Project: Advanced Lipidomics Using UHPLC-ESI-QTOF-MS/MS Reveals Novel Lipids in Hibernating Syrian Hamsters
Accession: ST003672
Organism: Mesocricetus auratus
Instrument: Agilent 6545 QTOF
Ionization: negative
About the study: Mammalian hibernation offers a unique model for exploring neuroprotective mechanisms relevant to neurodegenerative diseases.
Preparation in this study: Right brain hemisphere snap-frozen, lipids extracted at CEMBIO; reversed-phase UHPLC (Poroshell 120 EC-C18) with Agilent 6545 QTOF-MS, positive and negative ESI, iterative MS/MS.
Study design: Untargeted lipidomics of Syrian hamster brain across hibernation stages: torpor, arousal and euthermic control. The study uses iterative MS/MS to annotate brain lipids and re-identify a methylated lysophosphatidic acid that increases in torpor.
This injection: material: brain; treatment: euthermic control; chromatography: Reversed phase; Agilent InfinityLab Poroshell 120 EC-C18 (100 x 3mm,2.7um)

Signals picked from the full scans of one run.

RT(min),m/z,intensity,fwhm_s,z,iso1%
0.20,169.985,8.2e2,5,-,-
0.29,169.982,8.9e2,6,-,-
0.50,102.974,7.4e2,4,-,-
0.55,169.974,7.2e2,3,-,-
0.64,282.252,7.5e2,15,-,-
0.67,437.087,1.8e3,3,1,24
0.67,429.051,2.7e3,2,-,-
0.68,347.047,3.7e3,2,-,-
0.68,403.008,2.7e3,3,-,-
0.68,651.137,2.1e3,2,-,-
0.68,587.031,8.4e2,2,-,-
0.69,423.034,2.5e3,2,-,-
0.69,565.048,2.3e3,3,-,-
0.69,367.028,1.9e3,3,-,-
0.69,181.014,1.8e3,4,-,-
0.69,606.074,1.6e3,2,-,-
0.69,315.051,1.3e3,2,-,-
0.69,411.055,1.3e3,3,-,-
0.69,337.017,1.1e3,3,-,-
0.69,301.947,8.9e2,2,-,-
0.70,195.992,3.5e3,2,-,-
0.70,290.978,3.2e3,3,-,-
0.70,500.083,2.7e3,2,1,47
0.70,379.027,2.4e3,3,-,-
0.70,186.040,1.9e3,3,-,-
0.70,302.099,1.6e3,3,-,-
0.70,284.088,1.4e3,2,-,-
0.70,409.037,1.1e3,3,-,-
0.70,469.060,1.0e3,2,-,-
0.70,609.305,8.3e2,2,-,-
0.71,158.973,3.2e3,2,-,-
0.71,392.062,2.8e3,2,-,-
0.71,207.015,2.5e3,1,-,-
0.71,268.013,2.4e3,2,-,-
0.71,381.043,2.3e3,3,-,-
0.71,317.099,2.2e3,3,-,-
0.71,382.100,2.0e3,3,-,-
0.71,607.174,1.8e3,2,-,-
0.71,343.076,1.7e3,2,-,-
0.71,615.259,1.7e3,2,-,-
0.71,629.275,1.6e3,2,-,-
0.71,292.052,1.5e3,3,-,-
0.71,397.039,1.4e3,2,-,-
0.71,252.017,1.3e3,3,-,-
0.71,155.046,1.2e3,4,-,-
0.71,581.275,1.2e3,2,-,-
0.71,643.290,1.1e3,2,-,-
0.71,209.008,1.0e3,3,-,-
0.71,100.077,8.3e2,3,-,-
0.71,457.059,8.2e2,2,-,-
0.71,275.088,7.5e2,3,-,-
0.72,290.088,5.8e3,2,-,-
0.72,254.033,5.8e3,2,-,-
0.72,156.030,5.1e3,3,-,-
0.72,170.045,4.9e3,2,-,-
0.72,187.097,4.6e3,2,-,-
0.72,218.067,4.1e3,3,-,-
0.72,241.013,4.1e3,2,-,-
0.72,240.051,3.8e3,2,-,-
0.72,226.036,3.6e3,3,-,-
0.72,182.045,3.4e3,3,-,-
0.72,497.162,3.1e3,1,-,-
0.72,131.035,3.1e3,2,-,-
0.72,315.082,2.9e3,2,-,-
0.72,188.983,2.8e3,3,-,-
0.72,144.066,2.6e3,3,-,-
0.72,441.065,2.6e3,1,-,-
0.72,230.103,2.5e3,2,-,-
0.72,324.093,2.4e3,2,-,-
0.72,196.028,2.4e3,2,-,-
0.72,423.094,2.3e3,2,-,-
0.72,163.023,2.2e3,3,-,-
0.72,145.051,2.1e3,2,-,-
0.72,173.082,2.1e3,3,-,-
0.72,471.074,2.1e3,2,-,-
0.72,439.048,2.1e3,3,-,-
0.72,207.029,2.1e3,3,-,-
0.72,267.011,2.0e3,2,-,-
0.72,261.076,1.9e3,2,-,-
0.72,192.033,1.9e3,2,-,-
0.72,337.062,1.9e3,2,-,-
0.72,366.044,1.9e3,2,-,-
0.72,480.116,1.8e3,2,-,-
0.72,106.981,1.7e3,2,-,-
0.72,161.006,1.6e3,3,-,-
0.72,446.096,1.5e3,2,-,-
0.72,241.082,1.5e3,3,-,-
0.72,324.033,1.5e3,3,-,-
0.72,158.046,1.4e3,3,-,-
0.72,1049.036,1.3e3,2,-,-
0.72,255.123,1.3e3,2,-,-
0.72,160.062,1.2e3,4,-,-
0.72,101.061,1.1e3,5,-,-
0.72,244.046,1.1e3,2,-,-
0.72,224.023,1.1e3,2,-,-
0.72,242.069,1.0e3,3,-,-
0.72,116.035,1.0e3,3,-,-
0.72,425.070,9.7e2,2,-,-
0.72,159.066,9.1e2,3,-,-
0.72,238.039,9.0e2,3,-,-
